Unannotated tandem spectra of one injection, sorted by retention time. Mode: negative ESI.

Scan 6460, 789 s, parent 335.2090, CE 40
strong (>30%): 303.182 335.210
medium (5-30%): 60.975 76.970 80.965 90.986 108.996 134.994 165.005 282.059 287.150 302.290 321.193
weak (<5%): 74.991 103.066 115.039

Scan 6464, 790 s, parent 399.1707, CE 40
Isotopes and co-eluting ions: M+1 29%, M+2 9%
strong (>30%): 154.948
medium (5-30%): 172.958 399.170
weak (<5%): 381.160 383.139

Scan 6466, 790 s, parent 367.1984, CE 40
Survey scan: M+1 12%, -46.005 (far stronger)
strong (>30%): 61.999 168.049 172.964 302.304

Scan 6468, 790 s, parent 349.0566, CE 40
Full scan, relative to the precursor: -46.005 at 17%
strong (>30%): 80.965 218.033 302.305
medium (5-30%): 105.062 116.136 304.959

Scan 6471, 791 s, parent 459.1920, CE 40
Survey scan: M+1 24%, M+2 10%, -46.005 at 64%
strong (>30%): 154.948 154.996 164.149 302.302
medium (5-30%): 83.019

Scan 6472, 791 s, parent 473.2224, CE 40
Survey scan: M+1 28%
strong (>30%): 59.902 73.074 74.684 88.214 123.607

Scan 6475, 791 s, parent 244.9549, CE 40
strong (>30%): 142.925 244.956
medium (5-30%): 143.926
weak (<5%): 141.929

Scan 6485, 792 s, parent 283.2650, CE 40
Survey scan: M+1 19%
strong (>30%): 283.265
weak (<5%): 239.202

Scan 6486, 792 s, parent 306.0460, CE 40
strong (>30%): 174.025 175.021 288.036
medium (5-30%): 85.092 130.018 131.014 149.123 218.030 244.028 262.039 289.031 302.293 306.045
weak (<5%): 61.997

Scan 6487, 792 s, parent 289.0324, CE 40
strong (>30%): 289.033
medium (5-30%): 142.925 149.119 266.155

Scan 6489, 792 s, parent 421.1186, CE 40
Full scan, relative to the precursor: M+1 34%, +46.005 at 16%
strong (>30%): 251.922 421.119
medium (5-30%): 62.022 174.856 225.026 236.863 237.869 394.041

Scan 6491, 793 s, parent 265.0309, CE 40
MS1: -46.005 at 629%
strong (>30%): 133.010
medium (5-30%): 131.014 142.926 221.023 247.020 265.031

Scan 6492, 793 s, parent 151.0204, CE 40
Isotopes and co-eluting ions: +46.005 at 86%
strong (>30%): 131.014
medium (5-30%): 132.014 136.017 151.022

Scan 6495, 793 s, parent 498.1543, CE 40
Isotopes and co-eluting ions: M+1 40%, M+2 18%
strong (>30%): 456.144
medium (5-30%): 78.946 121.933 414.133 438.135

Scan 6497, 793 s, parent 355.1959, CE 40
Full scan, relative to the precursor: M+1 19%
strong (>30%): 183.013 355.196
weak (<5%): 158.792 162.500 186.457 226.583 299.678

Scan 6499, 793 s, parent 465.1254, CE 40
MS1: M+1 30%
strong (>30%): 58.965 116.929 179.114 465.124

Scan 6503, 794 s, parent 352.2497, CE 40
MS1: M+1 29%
strong (>30%): 79.804 95.766 141.426 163.884 314.373

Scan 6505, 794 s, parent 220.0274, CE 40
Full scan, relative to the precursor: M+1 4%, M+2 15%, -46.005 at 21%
strong (>30%): 220.027
medium (5-30%): 88.006 89.003
weak (<5%): 55.006 86.010 87.007 117.929 143.925 144.924 176.021 177.018 202.017 202.849

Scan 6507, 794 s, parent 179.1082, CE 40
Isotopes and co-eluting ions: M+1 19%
strong (>30%): 179.108
weak (<5%): 164.983

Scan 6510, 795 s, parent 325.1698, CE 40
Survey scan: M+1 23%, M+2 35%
strong (>30%): 96.960 325.171
medium (5-30%): 158.857 255.088 263.239 300.839 307.163

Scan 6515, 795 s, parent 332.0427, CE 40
strong (>30%): 142.925 314.032 332.041
medium (5-30%): 122.032 259.145 302.282

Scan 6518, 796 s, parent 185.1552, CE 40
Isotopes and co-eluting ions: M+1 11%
strong (>30%): 185.155
weak (<5%): 99.926

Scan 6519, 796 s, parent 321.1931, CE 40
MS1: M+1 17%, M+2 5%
strong (>30%): 76.970 303.182 321.193
medium (5-30%): 94.981 150.989 287.151 305.162
weak (<5%): 74.991 93.001 134.994 136.974 149.010 152.969 161.009 303.222 304.185

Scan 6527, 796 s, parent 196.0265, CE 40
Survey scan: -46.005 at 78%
strong (>30%): 59.014 132.013 133.010 176.020
medium (5-30%): 65.002 72.901 95.964

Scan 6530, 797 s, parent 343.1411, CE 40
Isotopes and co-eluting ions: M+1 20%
strong (>30%): 142.925 177.903 343.142
medium (5-30%): 83.886 99.926 115.922 127.971 141.929 173.944 174.953 176.896 192.225 302.309 312.037 341.236

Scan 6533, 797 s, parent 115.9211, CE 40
strong (>30%): 99.926 115.921
weak (<5%): 100.926

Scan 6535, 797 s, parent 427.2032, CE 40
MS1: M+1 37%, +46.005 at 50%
strong (>30%): 168.963 182.980 427.202
medium (5-30%): 279.345

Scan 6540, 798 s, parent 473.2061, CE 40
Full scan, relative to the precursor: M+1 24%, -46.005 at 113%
strong (>30%): 51.709 53.791 54.030 61.387 70.147 70.750 79.815 82.724 105.109 134.661 148.282 153.801

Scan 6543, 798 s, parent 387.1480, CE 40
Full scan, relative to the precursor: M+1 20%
strong (>30%): 116.929 343.139 387.149
medium (5-30%): 207.087

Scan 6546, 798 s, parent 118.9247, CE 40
strong (>30%): 118.925
weak (<5%): 86.999 99.926 101.924

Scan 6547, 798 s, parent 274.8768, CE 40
strong (>30%): 130.018 131.014 142.925 260.862
medium (5-30%): 88.014 121.867 129.022 144.033 145.030 231.052 242.851

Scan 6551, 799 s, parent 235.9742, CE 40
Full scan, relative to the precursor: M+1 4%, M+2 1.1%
strong (>30%): 59.014
medium (5-30%): 191.984
weak (<5%): 208.950 235.974

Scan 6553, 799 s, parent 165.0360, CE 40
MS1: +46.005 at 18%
strong (>30%): 145.030
medium (5-30%): 58.089 62.783 68.540 73.644 118.925

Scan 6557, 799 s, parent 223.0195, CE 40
strong (>30%): 223.020
medium (5-30%): 64.950 89.002 149.129 177.005 179.013 212.088

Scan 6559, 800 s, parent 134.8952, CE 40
strong (>30%): 134.895
medium (5-30%): 99.926
weak (<5%): 117.920 120.978 127.911

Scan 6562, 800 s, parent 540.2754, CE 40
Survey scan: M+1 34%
strong (>30%): 88.124 177.005 388.674 540.270

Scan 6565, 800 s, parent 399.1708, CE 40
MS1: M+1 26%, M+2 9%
strong (>30%): 154.948
medium (5-30%): 172.958 399.170
weak (<5%): 381.161

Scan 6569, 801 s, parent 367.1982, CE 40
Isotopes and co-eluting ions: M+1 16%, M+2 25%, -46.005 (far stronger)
strong (>30%): 74.812 89.220 89.387 101.149 102.027 147.168 177.293

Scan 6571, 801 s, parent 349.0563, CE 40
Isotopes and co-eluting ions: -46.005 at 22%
strong (>30%): 58.884 90.219 112.104 218.032 302.284

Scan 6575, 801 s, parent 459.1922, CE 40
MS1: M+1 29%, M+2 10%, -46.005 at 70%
strong (>30%): 154.948
medium (5-30%): 77.943 198.956 214.912 359.816

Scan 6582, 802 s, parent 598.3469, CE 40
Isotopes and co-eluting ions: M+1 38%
strong (>30%): 74.874 111.045 128.036 142.030 144.926 199.073 598.347

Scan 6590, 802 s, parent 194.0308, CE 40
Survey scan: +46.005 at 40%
strong (>30%): 59.014 74.023 129.071 152.146

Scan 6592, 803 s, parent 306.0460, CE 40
strong (>30%): 174.025 175.021 288.035
medium (5-30%): 80.105 130.018 131.014 219.218 244.027 262.039 302.285 306.045

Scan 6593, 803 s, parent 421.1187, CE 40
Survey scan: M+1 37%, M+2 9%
strong (>30%): 421.120
medium (5-30%): 83.096 233.913 236.863 237.870 251.923 269.137 316.067

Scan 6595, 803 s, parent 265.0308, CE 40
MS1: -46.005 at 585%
strong (>30%): 133.010 265.031
medium (5-30%): 131.014 142.925 208.773 221.024 245.024 247.021
weak (<5%): 116.151 184.942 196.996

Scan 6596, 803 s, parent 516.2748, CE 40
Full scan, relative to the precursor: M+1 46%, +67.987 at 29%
strong (>30%): 239.811 302.294 319.228 349.393 381.380 516.269

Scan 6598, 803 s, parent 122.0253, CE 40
strong (>30%): 66.035 94.030 108.996 122.025
medium (5-30%): 90.888

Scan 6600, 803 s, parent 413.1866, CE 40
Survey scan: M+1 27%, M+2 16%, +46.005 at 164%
strong (>30%): 168.964
medium (5-30%): 154.948 186.974
weak (<5%): 79.104 96.961 251.733 363.146 381.162 383.663

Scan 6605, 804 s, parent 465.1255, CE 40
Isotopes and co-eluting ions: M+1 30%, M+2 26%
strong (>30%): 75.081 116.929 251.922 267.277 302.290 309.814 421.116 465.121

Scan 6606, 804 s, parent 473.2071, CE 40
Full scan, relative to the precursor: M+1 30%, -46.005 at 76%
strong (>30%): 60.683 88.822 92.450 93.340 109.611 110.430 114.180 142.405

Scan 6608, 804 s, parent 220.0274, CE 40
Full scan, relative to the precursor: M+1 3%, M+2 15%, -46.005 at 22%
strong (>30%): 220.027
medium (5-30%): 88.006 89.003
weak (<5%): 55.053 87.007 117.929 121.094 143.926 176.019 191.131 202.017 202.851

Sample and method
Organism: Mus musculus
MS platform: Thermo Q Exactive HF hybrid Orbitrap
Study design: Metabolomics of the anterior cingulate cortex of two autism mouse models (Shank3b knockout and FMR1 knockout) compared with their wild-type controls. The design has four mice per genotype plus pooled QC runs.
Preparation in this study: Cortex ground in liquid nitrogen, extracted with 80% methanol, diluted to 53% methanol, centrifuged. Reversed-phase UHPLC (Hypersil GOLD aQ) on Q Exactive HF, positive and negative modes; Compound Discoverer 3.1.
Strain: C57 (wild-type control for Shank3b)
Material: anterior cingulate cortex
Genotype: wild type
Sample: treatment: WT
Data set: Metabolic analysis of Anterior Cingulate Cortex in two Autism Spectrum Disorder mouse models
